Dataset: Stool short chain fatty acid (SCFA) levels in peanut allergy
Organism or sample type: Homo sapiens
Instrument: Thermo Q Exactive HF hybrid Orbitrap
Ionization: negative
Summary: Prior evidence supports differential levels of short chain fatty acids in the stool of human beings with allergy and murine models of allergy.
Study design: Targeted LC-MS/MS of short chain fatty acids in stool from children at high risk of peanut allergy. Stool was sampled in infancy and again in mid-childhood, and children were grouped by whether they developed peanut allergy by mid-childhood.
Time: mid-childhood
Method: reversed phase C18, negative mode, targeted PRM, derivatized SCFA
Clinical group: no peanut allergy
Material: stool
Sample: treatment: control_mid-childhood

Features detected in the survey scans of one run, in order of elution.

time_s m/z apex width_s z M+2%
594 269.140 7.0e3 11 - -
594 356.924 5.3e3 17 - -
594 482.999 1.4e4 4 - -
594 162.912 5.3e3 4 - -
595 368.065 1.2e4 3 - -
595 388.025 1.2e4 4 - -
595 439.141 8.6e3 9 - -
595 463.896 6.8e3 58 - -
595 396.155 5.7e3 8 - -
595 322.893 5.5e3 3 - -
595 444.891 6.7e3 2 - -
595 373.150 6.4e3 4 - -
595 379.922 5.9e3 40 - -
596 249.905 6.2e3 20 - -
596 367.907 6.0e3 6 - -
596 372.157 2.0e4 8 - -
596 379.176 1.2e4 3 - -
596 339.127 6.3e3 3 - -
596 248.909 5.9e3 14 - -
597 371.190 1.2e4 6 - -
597 342.183 7.2e3 10 - -
597 335.896 5.8e3 3 - -
597 488.829 5.7e3 7 - -
597 264.118 2.5e4 3 - -
597 327.114 1.0e4 3 - -
597 204.956 6.5e3 14 - -
597 213.022 6.2e3 21 - -
597 300.095 6.0e3 2 - -
597 335.187 5.7e3 4 - -
597 310.124 1.9e4 3 - -
597 385.133 1.0e4 3 - -
597 199.097 6.0e3 9 - -
597 315.833 5.9e3 3 - -
598 381.192 1.1e4 4 - -
598 275.906 7.8e3 46 - -
598 171.831 6.8e3 13 - -
598 297.062 1.7e4 7 - -
598 174.914 1.2e4 4 - -
598 215.092 6.2e3 14 - -
598 229.901 5.7e3 3 - -
598 156.924 8.3e3 34 - -
598 445.084 5.6e3 9 - -
599 379.120 7.9e3 5 - -
599 184.895 5.8e3 2 - -
599 345.902 5.3e3 10 - -
599 179.902 5.3e3 4 - -
599 261.099 9.6e3 3 - -
599 181.016 7.1e3 18 - -
599 342.146 6.6e3 5 - -
599 263.889 6.5e3 30 - -
599 180.929 5.7e3 2 - -
599 307.105 5.6e3 2 - -
600 315.833 5.8e3 7 - -
600 336.176 2.9e4 6 1 -
600 374.136 5.5e3 3 - -
600 297.245 1.7e4 6 - -
600 174.997 1.2e4 4 - -
600 328.131 9.6e3 4 - -
600 235.991 9.4e3 15 - -
600 331.080 1.1e4 2 - -
601 251.126 3.1e4 3 1 -
601 345.171 8.5e3 3 - -
601 319.114 7.6e3 2 - -
601 288.953 6.4e3 30 - -
601 345.156 2.0e4 4 - -
601 299.160 3.0e4 11 - -
601 375.182 1.5e4 3 - -
601 219.950 7.4e3 72 - -
601 383.208 6.4e3 2 - -
601 385.939 5.9e3 17 - -
601 192.945 5.5e3 6 - -
602 370.083 2.4e4 3 1 -
602 307.087 2.1e4 3 - -
602 397.164 1.1e4 3 - -
602 399.001 7.2e3 2 - -
602 387.876 6.9e3 7 - -
602 320.871 5.8e3 10 - -
602 353.093 2.1e4 3 - -
602 343.064 1.2e4 3 - -
602 171.831 7.7e3 4 - -
602 180.929 7.1e3 9 - -
602 256.939 6.1e3 12 - -
602 229.901 5.7e3 6 - -
602 174.997 9.6e3 1 - -
602 444.891 6.3e3 2 - -
602 302.119 6.4e3 4 - -
603 355.195 5.8e3 2 - -
603 171.831 8.1e3 2 - -
603 292.987 6.4e3 49 - -
603 344.229 2.1e4 3 - -
603 168.835 5.9e3 9 - -
604 373.150 5.9e3 5 - -
604 235.861 9.0e3 16 - -
604 382.862 6.8e3 7 - -
604 356.115 5.5e3 11 - -
604 174.914 1.2e4 10 - -
604 255.106 9.3e3 6 - -
604 310.156 6.1e3 17 - -
604 443.169 6.0e3 1 - -
605 297.062 1.7e4 10 - -
605 282.954 5.5e3 19 - -
605 299.160 3.2e4 5 - -
605 450.094 1.3e4 2 - -
605 433.837 5.6e3 3 - -
605 171.831 9.3e3 3 - -
605 313.175 5.3e3 5 - -
606 210.096 1.9e4 5 - -
606 190.948 1.9e4 11 - -
606 215.930 1.9e4 3 - -
606 494.105 6.6e3 2 - -
606 163.940 6.0e3 32 - -
606 376.201 1.4e4 2 - -
606 437.849 6.1e3 19 - -
606 257.176 5.5e3 7 - -
607 217.928 2.0e4 3 - -
607 338.826 1.3e4 4 - -
607 253.904 6.0e3 20 - -
607 489.113 6.0e3 2 - -
607 258.936 5.5e3 9 - -
608 215.009 2.9e4 4 - -
608 351.124 2.6e4 3 1 -
608 341.095 7.0e3 3 - -
608 385.880 6.3e3 3 - -
608 368.114 5.5e3 2 - -
608 184.895 5.3e3 4 - -
608 340.824 2.4e4 4 - -
608 342.821 1.2e4 4 - -
608 165.043 1.0e4 4 - -
608 339.145 9.1e3 9 - -
608 237.897 6.7e3 9 - -
608 283.101 5.8e3 4 - -
608 239.129 5.6e3 26 - -
608 294.885 5.5e3 12 - -
608 330.084 2.1e4 3 - -
608 297.244 1.6e4 4 - -
608 227.042 1.2e4 3 - -
608 234.158 6.0e3 20 - -
609 343.122 1.9e4 6 - -
609 423.146 1.4e4 5 - -
609 329.160 1.2e4 8 - -
609 269.140 1.0e4 8 - -
609 204.956 5.5e3 10 - -
609 171.831 7.4e3 4 - -
609 358.861 5.8e3 15 - -
609 264.056 2.4e4 3 - -
609 371.190 1.1e4 5 - -
609 169.086 7.1e3 10 - -
609 162.893 6.1e3 10 - -
609 401.187 6.1e3 3 - -
609 156.066 5.7e3 6 - -
610 215.009 2.8e4 2 - -
610 361.955 8.4e3 2 - -
610 339.127 1.5e4 4 - -
610 335.173 1.1e4 3 - -
610 171.831 8.1e3 3 - -
610 266.910 5.4e3 4 - -
610 235.991 8.8e3 4 - -
610 468.897 6.3e3 9 - -
610 323.900 5.7e3 19 - -
611 309.171 1.1e4 5 - -
611 411.855 5.3e3 12 - -
611 245.139 5.3e3 2 - -
611 289.091 1.8e4 3 - -
611 297.246 1.4e4 4 - -
611 389.892 5.5e3 2 - -
611 248.909 5.7e3 8 - -
611 337.889 5.4e3 2 - -
611 165.055 1.3e4 12 - -
611 347.148 1.3e4 3 - -
611 257.139 6.4e3 11 - -
611 385.939 5.3e3 12 - -
612 222.911 5.5e3 18 - -
612 449.123 5.5e3 2 - -
612 301.058 1.1e4 2 - -
612 190.948 7.3e3 2 - -
612 369.906 6.3e3 13 - -
612 174.914 1.2e4 6 - -
612 393.153 1.0e4 4 - -
612 297.062 1.6e4 6 - -
612 317.108 7.4e3 2 - -
612 243.124 6.6e3 22 - -
613 180.929 6.9e3 7 - -
613 322.893 5.9e3 2 - -
614 443.096 6.0e3 2 - -
614 234.158 5.9e3 3 - -
614 411.134 5.4e3 2 - -
614 299.160 2.4e4 5 - -
614 255.106 2.3e4 5 - -
614 171.831 8.5e3 2 - -
614 215.165 8.0e3 5 - -
614 345.902 5.7e3 5 - -
614 325.112 2.8e4 5 - -
615 333.135 2.7e4 15 - -
615 205.087 7.5e3 12 - -
615 271.192 8.8e3 10 - -
615 269.053 6.6e3 2 - -
615 277.184 5.9e3 9 - -
615 168.948 5.4e3 2 - -
615 342.873 5.4e3 16 - -
615 299.132 1.8e4 3 - -
615 171.831 8.3e3 2 - -
615 218.934 6.5e3 9 - -
615 286.970 6.0e3 15 - -
615 253.904 5.6e3 9 - -
615 411.894 5.5e3 3 - -
616 297.243 2.0e4 6 - -
616 331.192 1.8e4 3 1 -
616 249.905 5.3e3 8 - -
616 174.996 1.2e4 9 - -
616 235.990 9.6e3 5 - -
616 421.160 8.6e3 3 - -
616 287.187 6.3e3 4 - -
616 229.901 6.3e3 11 - -
616 282.950 7.3e3 84 - -
616 401.123 7.4e3 13 - -
616 483.153 5.7e3 2 - -
617 401.187 2.4e4 3 - -
617 161.035 1.4e4 2 - -
617 406.179 8.5e3 3 - -
617 184.895 5.3e3 7 - -
617 287.906 5.3e3 4 - -
617 381.136 3.0e4 4 - -
617 374.168 1.6e4 2 - -
617 398.887 8.5e3 46 - -
617 449.123 7.2e3 4 - -
617 171.831 6.6e3 5 - -
617 264.909 6.0e3 5 - -
617 248.900 5.8e3 14 - -
617 266.910 5.7e3 4 - -
617 244.154 5.4e3 4 - -
618 335.173 2.0e4 3 - -
618 217.962 1.1e4 3 - -
618 432.865 5.7e3 3 - -
618 369.861 5.4e3 7 - -
618 322.904 5.7e3 4 - -
618 166.050 2.2e4 20 - -
618 274.886 5.3e3 11 - -
618 327.114 8.9e3 3 - -
618 300.095 6.5e3 3 - -
618 310.156 5.7e3 8 - -
618 361.202 5.5e3 2 - -
619 264.118 1.9e4 3 - -
619 449.150 1.2e4 3 - -
619 218.969 1.9e4 4 - -
619 310.124 1.5e4 3 - -
619 495.099 1.2e4 20 - -
619 489.194 7.3e3 1 - -
619 171.102 6.3e3 10 - -
619 315.833 5.7e3 16 - -
619 318.092 1.8e4 3 - -
619 423.099 1.4e4 37 - -
619 445.084 7.5e3 22 - -
619 248.909 6.7e3 2 - -
619 199.097 6.1e3 26 - -
619 491.087 5.6e3 9 - -
619 200.129 5.5e3 13 - -
619 367.146 5.5e3 4 - -
619 305.082 2.8e4 3 1 -
619 357.109 1.4e4 28 - -
619 488.081 1.3e4 20 - -
619 370.163 1.1e4 3 - -
619 460.086 1.0e4 31 - -
619 355.122 9.1e3 7 - -
619 341.161 8.8e3 6 - -
619 381.088 8.1e3 3 - -
619 288.901 6.8e3 2 - -
619 180.929 6.8e3 11 - -
620 427.111 2.7e4 46 - -
620 285.171 1.1e4 4 - -
620 315.074 7.9e3 3 - -
620 276.099 6.0e3 3 - -
620 213.149 2.5e4 7 - -
620 300.152 2.4e4 44 - -
620 308.125 9.2e3 3 - -
620 450.118 7.0e3 5 - -
620 227.038 6.6e3 35 - -
620 252.883 5.9e3 3 - -
620 286.970 5.7e3 9 - -
620 287.906 5.6e3 5 - -
620 159.938 5.4e3 2 - -
620 381.115 5.4e3 13 - -
620 359.171 7.7e3 7 - -
620 204.956 6.8e3 12 - -
620 234.158 5.7e3 10 - -
620 323.115 5.5e3 2 - -
620 288.953 5.4e3 6 - -
620 392.870 5.3e3 2 - -
621 358.141 1.2e4 6 - -
621 171.831 9.4e3 4 - -
621 444.891 5.7e3 19 - -
621 382.131 1.7e4 24 - -
621 281.137 8.1e3 5 - -
621 244.154 5.6e3 4 - -
621 387.135 1.5e4 3 - -
621 269.139 9.6e3 6 - -
622 283.101 1.3e4 12 - -
622 459.134 2.0e4 3 1 -
622 425.164 1.8e4 3 - -
622 357.156 1.5e4 4 - -
622 182.988 6.0e3 15 - -
622 389.132 6.0e3 3 - -
622 434.132 1.4e4 26 - -
622 455.122 7.9e3 3 - -
622 414.154 7.4e3 2 - -
622 425.126 6.7e3 6 - -
622 172.829 6.3e3 11 - -
622 491.087 5.3e3 11 - -
623 315.160 1.4e4 3 - -
623 235.992 7.2e3 2 - -
623 168.835 5.5e3 17 - -
623 345.902 5.3e3 9 - -
623 261.919 5.8e3 3 - -
623 156.924 5.3e3 4 - -
623 173.118 2.8e4 6 - -
623 194.905 5.5e3 10 - -
623 342.873 5.5e3 9 - -
624 215.051 1.7e4 6 - -
624 353.143 1.7e4 7 - -
624 215.165 1.6e4 4 - -
624 249.905 8.1e3 4 - -
624 327.218 7.1e3 3 - -
624 282.954 6.3e3 4 - -
624 257.103 6.3e3 21 - -
624 215.009 2.9e4 8 - -
624 174.914 1.3e4 11 - -
624 361.166 8.1e3 3 - -
624 261.189 7.6e3 3 - -
624 395.130 7.2e3 21 - -
624 254.906 6.0e3 6 - -
625 339.181 7.8e3 4 - -
625 411.134 5.6e3 7 - -
625 370.141 5.4e3 3 - -
625 379.080 9.7e3 3 - -
625 199.133 5.8e3 10 - -
625 356.831 6.0e3 2 - -
625 162.893 5.7e3 17 - -
625 294.885 5.4e3 10 - -
626 313.175 6.5e3 11 - -
626 248.080 5.5e3 3 - -
626 356.115 7.1e3 26 - -
626 297.244 1.9e4 10 - -
627 437.071 9.4e3 16 - -
627 371.190 2.5e4 3 1 -
627 339.127 8.1e3 6 - -
627 356.162 7.7e3 16 - -
627 294.915 7.1e3 34 - -
627 315.833 6.9e3 10 - -
627 288.901 5.8e3 7 - -
627 200.919 5.6e3 27 - -
627 297.063 1.6e4 4 - -
627 356.199 1.5e4 12 - -
627 171.831 9.9e3 6 - -
628 292.987 6.0e3 31 - -
628 180.929 6.4e3 5 - -
628 299.160 3.0e4 4 - -
628 299.186 1.4e4 8 - -
628 358.178 8.2e3 16 - -
628 423.183 8.2e3 16 - -
628 283.155 7.3e3 4 - -
628 190.014 6.4e3 2 - -
628 438.215 8.9e3 3 - -
628 312.859 5.8e3 6 - -
629 313.165 2.0e4 40 - -
629 327.218 8.5e3 6 - -
629 156.894 6.9e3 46 - -
629 351.218 6.7e3 2 - -
629 358.861 6.4e3 21 - -
629 432.865 6.2e3 7 - -
629 369.127 5.9e3 21 - -
629 341.161 5.5e3 4 - -
629 174.914 1.0e4 5 - -
629 235.862 7.8e3 6 - -
629 397.223 6.9e3 4 - -
629 244.154 5.6e3 6 - -
630 385.169 1.5e4 5 - -
630 447.127 9.1e3 2 - -
630 171.831 7.8e3 2 - -
630 246.164 6.3e3 3 - -
630 249.905 5.8e3 3 - -
630 221.082 1.1e4 5 - -
630 397.116 7.4e3 3 - -
630 156.924 6.7e3 5 - -
630 319.155 2.1e4 3 1 -
630 174.997 1.2e4 4 - -
630 237.924 6.6e3 3 - -
631 225.149 5.6e3 12 - -
631 287.223 8.0e3 5 - -
632 299.129 8.8e3 4 - -
632 254.906 5.5e3 5 - -
632 327.144 1.3e4 6 - -
632 313.175 5.9e3 3 - -
632 349.166 5.9e3 2 - -
632 199.097 5.8e3 8 - -
632 287.906 5.6e3 6 - -
632 323.150 5.3e3 3 - -
633 299.160 2.4e4 8 - -
633 244.985 6.2e3 31 - -
633 171.831 8.6e3 3 - -
633 371.190 2.6e4 3 1 -
633 393.136 2.2e4 7 - -
